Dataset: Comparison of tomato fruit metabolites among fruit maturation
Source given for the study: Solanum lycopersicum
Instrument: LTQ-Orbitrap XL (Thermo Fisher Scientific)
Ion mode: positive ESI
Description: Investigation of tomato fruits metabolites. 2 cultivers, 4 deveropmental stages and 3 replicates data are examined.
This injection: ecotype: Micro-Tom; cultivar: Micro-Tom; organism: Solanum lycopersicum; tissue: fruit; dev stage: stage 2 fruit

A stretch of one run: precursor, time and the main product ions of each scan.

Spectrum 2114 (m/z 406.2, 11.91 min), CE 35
226.7:100 388.4:54 387.7:16 405.9:9 243.9:5

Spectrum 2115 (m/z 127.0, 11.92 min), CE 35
126.7:100 116.9:1

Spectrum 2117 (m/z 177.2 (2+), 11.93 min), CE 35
176.8:100 177.4:8

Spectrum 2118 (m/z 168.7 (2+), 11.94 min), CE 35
168.4:100

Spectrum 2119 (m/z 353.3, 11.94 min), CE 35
353.0:100 334.9:1

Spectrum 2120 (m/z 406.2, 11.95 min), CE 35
226.7:100 388.4:76 405.8:20 243.8:13

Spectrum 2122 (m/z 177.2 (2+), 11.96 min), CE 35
176.7:100 177.3:11

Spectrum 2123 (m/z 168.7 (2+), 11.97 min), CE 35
168.4:100

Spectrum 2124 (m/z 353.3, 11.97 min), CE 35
353.0:100 334.9:1

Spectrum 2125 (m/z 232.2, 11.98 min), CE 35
231.8:100 213.8:1

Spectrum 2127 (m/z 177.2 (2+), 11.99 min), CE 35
176.8:100 177.4:7

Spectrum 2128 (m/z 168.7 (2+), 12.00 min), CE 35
168.3:100

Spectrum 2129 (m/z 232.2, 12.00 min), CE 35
231.9:100 213.8:1

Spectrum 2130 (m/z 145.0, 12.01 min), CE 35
144.7:100 142.9:1 99.0:1

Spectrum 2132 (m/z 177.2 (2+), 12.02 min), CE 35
176.8:100 177.4:8

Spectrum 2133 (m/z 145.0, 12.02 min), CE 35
144.8:100 116.8:1 133.9:1 96.9:1

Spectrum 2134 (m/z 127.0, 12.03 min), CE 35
126.7:100

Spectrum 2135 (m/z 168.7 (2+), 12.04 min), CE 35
168.4:100

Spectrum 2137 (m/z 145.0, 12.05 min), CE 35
144.8:100 98.9:1 87.9:1

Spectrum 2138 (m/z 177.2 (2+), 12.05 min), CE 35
176.8:100

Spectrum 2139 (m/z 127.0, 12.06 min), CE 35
126.8:100 108.9:1 116.9:1

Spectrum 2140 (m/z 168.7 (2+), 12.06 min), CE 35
168.4:100

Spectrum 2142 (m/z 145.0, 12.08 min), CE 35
144.7:100

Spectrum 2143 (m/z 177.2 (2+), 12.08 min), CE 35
176.8:100 177.4:4

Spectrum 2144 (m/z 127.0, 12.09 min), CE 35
126.7:100 96.9:1

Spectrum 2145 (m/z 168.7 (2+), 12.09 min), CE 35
168.4:100

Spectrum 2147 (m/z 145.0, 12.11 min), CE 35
144.7:100

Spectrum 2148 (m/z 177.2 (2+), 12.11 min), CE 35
176.8:100 177.4:6

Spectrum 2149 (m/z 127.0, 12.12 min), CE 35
126.6:100

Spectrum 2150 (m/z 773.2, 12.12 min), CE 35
610.6:100 464.7:96 626.6:70 302.8:11 448.9:9

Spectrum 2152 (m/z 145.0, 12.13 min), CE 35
144.6:100

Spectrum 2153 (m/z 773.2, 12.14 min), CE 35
610.6:100 464.8:97 626.6:66 302.8:10 448.9:7

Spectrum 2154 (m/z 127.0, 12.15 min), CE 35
126.6:100

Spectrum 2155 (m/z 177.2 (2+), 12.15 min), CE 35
176.9:100

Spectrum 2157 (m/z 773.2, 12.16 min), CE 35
610.6:100 464.8:99 626.6:71 302.8:11 448.9:10

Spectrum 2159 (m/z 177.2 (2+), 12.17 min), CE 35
176.8:100 177.5:3

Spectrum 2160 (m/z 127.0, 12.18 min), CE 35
126.6:100

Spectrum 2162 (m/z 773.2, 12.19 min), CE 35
464.8:100 610.7:99 626.6:62 302.8:10 448.9:8 626.0:7

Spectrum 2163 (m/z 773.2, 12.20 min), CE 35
611.6:100 465.7:80 627.7:73 464.7:52 610.8:37 626.8:23 449.8:9 302.7:7 303.7:6 448.8:5

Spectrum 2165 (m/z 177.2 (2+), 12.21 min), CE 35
176.8:100 177.4:10 168.5:1

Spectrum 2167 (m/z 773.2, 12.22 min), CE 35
464.8:100 610.7:97 626.6:66 302.8:10 448.8:10

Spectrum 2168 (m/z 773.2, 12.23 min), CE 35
611.7:100 465.8:75 627.7:64 464.8:58 610.8:33 626.8:31 302.7:9 449.8:7 448.8:5 303.7:5

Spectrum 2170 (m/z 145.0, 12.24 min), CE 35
144.7:100

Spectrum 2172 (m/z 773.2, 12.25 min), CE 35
610.7:100 464.8:98 626.6:69 302.8:11 448.8:9

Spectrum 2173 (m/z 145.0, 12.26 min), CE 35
144.6:100

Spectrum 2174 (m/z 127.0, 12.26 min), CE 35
126.8:100 118.0:1 99.0:1

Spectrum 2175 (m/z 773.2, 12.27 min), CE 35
611.7:100 465.7:82 627.8:69 464.7:52 610.7:37 626.9:25 302.7:11 449.9:9 303.8:6 448.8:5

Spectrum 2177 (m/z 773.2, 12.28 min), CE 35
464.8:100 610.6:89 626.6:67 448.9:12 302.8:11 610.0:9

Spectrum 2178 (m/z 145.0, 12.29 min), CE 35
144.6:100

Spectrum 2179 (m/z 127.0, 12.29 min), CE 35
126.6:100

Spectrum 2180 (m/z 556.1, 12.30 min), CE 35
272.8:100 434.6:19 393.6:10
